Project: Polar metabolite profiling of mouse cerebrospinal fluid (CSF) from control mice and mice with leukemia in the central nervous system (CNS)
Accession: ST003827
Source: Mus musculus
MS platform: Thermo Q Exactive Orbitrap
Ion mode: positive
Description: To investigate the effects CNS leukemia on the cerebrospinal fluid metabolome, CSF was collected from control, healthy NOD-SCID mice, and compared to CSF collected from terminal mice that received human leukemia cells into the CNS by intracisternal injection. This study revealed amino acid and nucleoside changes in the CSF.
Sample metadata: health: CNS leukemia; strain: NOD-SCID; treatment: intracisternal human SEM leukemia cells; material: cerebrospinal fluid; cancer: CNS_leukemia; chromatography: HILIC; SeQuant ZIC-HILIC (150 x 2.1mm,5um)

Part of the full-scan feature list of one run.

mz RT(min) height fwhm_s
180.964 17.90 3.2e5 32
308.883 17.90 1.0e5 19
421.172 17.93 1.6e5 39
429.239 17.93 1.4e5 31
156.042 17.93 1.4e5 21
322.831 17.93 1.3e5 14
176.875 17.96 2.0e5 16
332.161 17.96 1.5e5 33
164.103 17.96 1.0e5 51
210.088 17.98 1.2e5 24
132.077 18.01 5.8e5 11
203.102 18.01 4.9e5 15
231.097 18.01 2.1e5 13
462.924 18.04 2.9e5 10
249.107 18.04 1.9e5 18
131.027 18.12 1.2e5 36
144.065 18.15 4.5e5 34
147.076 18.15 1.5e5 33
184.108 18.15 1.5e5 47
189.087 18.15 1.3e5 36
212.084 18.15 9.4e4 23
144.065 18.23 4.7e5 8
207.073 18.34 3.7e5 100
316.187 18.45 1.2e5 84
464.843 18.45 9.6e4 39
83.060 18.69 1.5e6 105
202.068 18.80 2.1e5 82
87.092 18.83 1.5e6 96
120.065 18.83 7.3e5 123
405.199 19.51 1.5e5 123
74.098 20.33 1.0e5 57
74.094 20.50 9.6e4 44
